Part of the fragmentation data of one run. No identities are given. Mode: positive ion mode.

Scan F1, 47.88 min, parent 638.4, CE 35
241.2 100
497.5 999

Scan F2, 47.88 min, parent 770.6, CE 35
335.4 124
349.3 94
483.1 53
491.4 69
492.4 215
493.6 91
504.6 62
509.6 121
519.6 77
520.5 202
536.8 54
573.7 96
591.1 181
617.0 57
623.5 495
627.6 223
628.7 109
629.7 219
635.9 63
658.6 55
713.0 59
724.5 164
725.4 999
726.6 500
727.4 54
751.0 80
752.6 395
753.6 54

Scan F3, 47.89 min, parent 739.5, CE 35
596.9 109
597.6 999
598.5 140

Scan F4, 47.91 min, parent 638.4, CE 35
241.2 80
497.5 999

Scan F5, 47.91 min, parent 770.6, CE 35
339.4 68
349.4 78
354.3 112
432.0 62
444.5 78
467.4 80
468.6 68
491.3 276
492.6 489
504.4 74
519.6 75
520.6 79
524.4 61
591.4 181
598.6 96
623.2 342
627.6 210
628.6 109
629.5 226
645.6 72
652.4 59
657.6 81
672.7 84
724.7 62
725.6 999
726.6 275
752.3 234
753.6 71

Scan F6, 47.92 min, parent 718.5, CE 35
461.4 86
556.5 491
575.7 150
576.5 999
577.6 266
699.6 60
700.6 73

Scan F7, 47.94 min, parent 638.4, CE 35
241.3 89
497.4 999

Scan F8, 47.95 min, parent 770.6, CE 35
349.6 58
404.4 91
435.4 53
470.5 66
476.6 107
492.5 188
507.4 62
509.2 88
519.5 63
520.4 67
551.7 66
576.5 173
588.4 63
591.2 101
598.5 130
606.0 80
623.4 305
627.0 104
627.7 172
629.4 463
643.3 88
672.5 57
725.5 999
726.4 415
727.5 207
744.1 88
752.6 197
753.4 104

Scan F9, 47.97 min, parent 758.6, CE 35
263.4 197
323.1 318
352.3 194
363.4 354
369.3 268
425.4 324
461.5 263
479.3 623
496.6 653
502.6 458
589.5 206
612.3 254
615.7 668
617.7 303
675.1 282
685.9 194
698.5 258
705.0 235
705.6 201
711.5 322
714.9 278
722.7 253
723.5 227
738.1 223
739.0 596
739.8 589
740.6 999
741.7 213

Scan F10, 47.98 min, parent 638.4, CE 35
241.2 87
497.5 999

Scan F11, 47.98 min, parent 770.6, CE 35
342.5 45
389.6 84
440.3 58
445.1 68
491.6 129
492.4 165
501.5 52
514.5 57
519.5 176
520.4 195
549.5 79
566.5 50
591.4 203
598.5 53
600.4 80
623.3 662
627.6 289
628.6 119
629.6 562
640.3 67
672.8 71
724.5 189
725.5 999
726.5 414
727.6 179
743.2 68
752.4 425
753.5 238

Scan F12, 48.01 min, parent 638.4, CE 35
241.2 81
497.5 999

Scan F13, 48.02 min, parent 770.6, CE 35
477.4 62
492.7 60
519.4 67
520.5 65
555.4 40
591.3 102
623.4 999
627.8 123
628.8 104
629.5 148
639.7 51
712.2 44
724.9 46
725.5 527
726.4 158
727.6 108
752.5 134
753.6 64

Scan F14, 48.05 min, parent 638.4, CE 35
241.2 98
497.5 999

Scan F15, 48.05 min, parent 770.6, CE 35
462.6 50
470.3 47
487.4 40
491.5 91
492.4 89
519.7 71
576.5 54
598.7 55
623.3 999
624.1 65
627.5 168
629.5 198
658.7 59
672.8 55
725.5 479
726.6 125
727.5 87
734.3 75
752.5 274

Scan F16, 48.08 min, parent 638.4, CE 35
241.2 88
497.5 999

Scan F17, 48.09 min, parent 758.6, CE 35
424.5 59
463.2 60
478.7 106
479.8 160
480.6 85
496.4 274
497.6 76
502.8 134
503.7 143
504.5 345
521.5 127
532.3 63
544.8 64
558.1 73
576.7 83
601.4 53
617.4 143
618.9 130
619.5 336
631.4 51
671.6 59
697.2 51
699.7 227
714.4 93
715.3 59
717.4 999
742.0 197
742.8 329

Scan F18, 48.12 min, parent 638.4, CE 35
241.2 80
497.5 999

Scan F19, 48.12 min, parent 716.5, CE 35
575.5 999

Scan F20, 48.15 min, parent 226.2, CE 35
92.0 44
134.1 460
149.1 121
170.1 999
211.3 52
226.2 254

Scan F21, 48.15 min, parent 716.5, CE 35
575.5 999

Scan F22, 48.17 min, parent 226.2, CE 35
92.0 50
134.1 462
148.1 54
149.1 121
170.1 999
211.2 69
226.3 255

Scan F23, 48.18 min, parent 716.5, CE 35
575.5 999

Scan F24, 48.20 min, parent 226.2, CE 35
92.0 42
134.0 413
149.1 116
170.1 999
211.2 59
226.2 226

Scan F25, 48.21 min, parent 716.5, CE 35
575.5 999

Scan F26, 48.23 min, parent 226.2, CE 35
92.0 49
134.1 422
148.2 51
149.2 112
170.1 999
211.2 64
226.2 238

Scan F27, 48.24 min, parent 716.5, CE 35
575.5 999

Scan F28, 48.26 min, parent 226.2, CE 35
92.0 49
134.1 440
149.1 125
170.1 999
211.1 70
226.2 255

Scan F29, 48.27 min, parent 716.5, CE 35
575.5 999

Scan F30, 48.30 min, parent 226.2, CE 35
92.0 52
134.0 488
148.1 45
149.1 127
170.1 999
211.1 66
226.2 231

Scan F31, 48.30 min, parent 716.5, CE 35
575.5 999

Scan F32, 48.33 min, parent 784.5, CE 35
611.5 288
643.4 999
752.3 544

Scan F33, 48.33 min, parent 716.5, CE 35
575.5 999

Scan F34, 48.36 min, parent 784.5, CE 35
611.4 310
643.4 999
752.3 554

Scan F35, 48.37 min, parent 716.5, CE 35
575.5 999

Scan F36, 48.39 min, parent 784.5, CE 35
611.5 302
643.4 999
752.3 552

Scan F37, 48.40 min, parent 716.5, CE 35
575.5 999

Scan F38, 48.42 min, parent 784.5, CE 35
611.4 294
643.4 999
752.4 587

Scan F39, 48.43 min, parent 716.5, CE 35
575.5 999

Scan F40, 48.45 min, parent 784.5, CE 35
611.5 297
643.5 999
752.3 600

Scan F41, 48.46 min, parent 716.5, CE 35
575.5 999

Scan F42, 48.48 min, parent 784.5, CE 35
611.5 312
643.4 999
752.3 575

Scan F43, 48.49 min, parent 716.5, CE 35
575.5 999

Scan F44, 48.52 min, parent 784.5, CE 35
611.5 288
643.5 999
752.4 542

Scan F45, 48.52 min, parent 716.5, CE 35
575.5 999

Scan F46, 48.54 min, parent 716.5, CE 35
575.5 999

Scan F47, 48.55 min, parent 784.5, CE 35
611.4 271
643.4 999
752.2 622

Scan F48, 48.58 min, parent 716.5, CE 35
575.5 999

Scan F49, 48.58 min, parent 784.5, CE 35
611.5 284
643.4 999
752.3 556

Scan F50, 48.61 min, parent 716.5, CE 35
575.5 999

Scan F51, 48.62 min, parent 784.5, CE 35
611.5 286
643.5 999
752.3 604

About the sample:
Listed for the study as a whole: Medicago truncatula, blank sample
Mass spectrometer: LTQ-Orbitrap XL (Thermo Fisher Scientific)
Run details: cultivar: Jemalong A17; organism: Medicago truncatula; treatment: 34S-labeled; tissue: shoot
Dataset: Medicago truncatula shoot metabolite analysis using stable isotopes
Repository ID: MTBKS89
